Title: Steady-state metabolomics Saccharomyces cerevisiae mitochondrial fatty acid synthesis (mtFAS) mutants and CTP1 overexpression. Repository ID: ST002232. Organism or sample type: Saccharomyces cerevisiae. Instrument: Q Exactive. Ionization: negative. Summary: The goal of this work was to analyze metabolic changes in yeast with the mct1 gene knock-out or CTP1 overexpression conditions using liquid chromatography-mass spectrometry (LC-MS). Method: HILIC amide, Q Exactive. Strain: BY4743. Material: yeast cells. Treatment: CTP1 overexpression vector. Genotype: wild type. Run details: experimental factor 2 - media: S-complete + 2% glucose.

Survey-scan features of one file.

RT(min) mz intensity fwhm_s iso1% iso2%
10.83 232.083 3.2e6 9 - -
10.83 352.997 2.9e6 2 - -
10.83 133.018 7.4e6 1 - -
10.83 127.052 7.2e6 3 - -
10.83 401.948 4.0e6 8 7 -
10.86 127.052 1.4e7 2 - -
10.86 106.041 4.3e6 1 - -
10.86 175.036 3.4e6 3 - -
10.86 114.056 3.3e6 1 - -
10.86 98.025 3.1e6 1 - -
10.86 146.052 4.2e6 1 - -
10.88 128.031 3.4e6 1 - -
10.89 106.041 8.5e6 1 - -
10.89 297.022 1.2e7 11 10 -
10.89 438.071 1.0e7 3 22 -
10.89 407.983 8.3e6 3 - -
10.89 146.041 7.3e6 2 - -
10.89 407.947 7.2e6 8 11 -
10.89 404.984 6.1e6 3 - -
10.89 404.947 5.8e6 3 - -
10.89 405.946 5.0e6 4 - -
10.89 450.107 4.1e6 3 - -
10.89 406.984 3.8e6 2 - -
10.89 436.092 3.4e6 2 - -
10.89 406.948 3.4e6 8 - -
10.89 164.072 3.1e6 16 - -
10.89 499.076 3.0e6 1 21 -
10.89 291.083 2.9e6 3 - -
10.89 403.947 2.9e6 3 - -
10.90 487.178 3.7e6 3 - -
10.92 146.041 9.0e6 3 - -
10.92 146.065 4.6e6 3 - -
10.92 106.041 1.1e7 2 - -
10.93 109.041 5.0e6 2 - -
10.93 186.041 4.1e6 1 - -
10.93 315.068 3.5e6 2 - -
10.93 100.041 3.1e6 2 - -
10.93 125.036 2.8e6 10 - -
10.93 665.121 3.1e6 2 - -
10.94 101.025 1.5e7 1 - -
10.95 113.025 8.6e6 4 - -
10.97 664.118 1.4e7 4 - -
10.97 696.144 8.1e6 5 30 -
10.97 401.985 4.0e6 8 - -
10.97 406.984 2.9e6 8 - -
10.97 127.052 1.9e7 9 - -
10.97 115.004 1.8e7 3 - -
10.97 128.031 4.8e6 2 - -
10.97 101.025 2.0e7 5 - -
10.99 142.088 2.9e6 5 - -
10.99 185.057 3.4e6 4 - -
11.00 106.041 9.1e6 1 - -
11.00 186.077 6.5e6 4 - -
11.00 183.971 1.4e7 6 - -
11.00 315.081 1.2e7 5 - -
11.00 148.050 8.9e6 5 - -
11.00 116.072 7.8e6 16 - -
11.00 245.971 5.3e6 5 - -
11.00 331.055 5.2e6 5 - -
11.00 146.065 4.8e6 4 - -
11.00 349.019 4.6e6 5 - -
11.00 100.934 4.3e6 5 - -
11.00 405.982 4.1e6 7 - -
11.01 315.068 4.0e6 4 21 17
11.01 113.025 6.8e6 2 - -
11.01 186.041 3.8e6 1 - -
11.01 331.045 2.9e6 4 - -
11.02 130.088 1.3e7 11 - -
11.02 103.060 1.1e7 6 - -
11.02 131.046 1.0e7 2 - -
11.02 403.983 3.0e6 5 - -
11.03 382.100 8.1e6 4 17 -
11.03 175.036 6.6e6 3 11 -
11.03 146.054 5.7e6 3 - -
11.03 146.065 4.2e6 1 - -
11.03 146.052 1.1e7 3 - -
11.05 146.041 1.1e7 3 - -
11.05 113.036 1.1e7 1 - -
11.05 162.041 8.8e6 3 - -
11.05 146.041 7.6e6 2 - -
11.05 128.031 4.3e6 2 - -
11.05 114.056 4.1e6 2 - -
11.05 98.025 3.6e6 10 - -
11.06 131.046 2.0e7 1 - -
11.06 132.034 1.2e7 1 - -
11.06 146.054 3.7e6 3 - -
11.07 106.041 4.4e6 1 - -
11.07 100.041 3.0e6 2 - -
11.08 175.036 8.0e6 5 - -
11.08 112.938 6.0e6 3 - -
11.08 129.039 1.7e7 2 - -
11.09 357.035 5.9e6 4 - -
11.10 128.039 1.8e7 2 - -
11.10 358.032 4.1e6 3 - -
11.10 301.065 3.0e6 2 - -
11.11 101.025 2.1e7 3 4 -
11.11 74.025 1.3e7 5 - -
11.11 113.025 8.0e6 3 - -
11.11 72.009 5.9e6 5 - -
11.11 112.938 5.7e6 2 - -
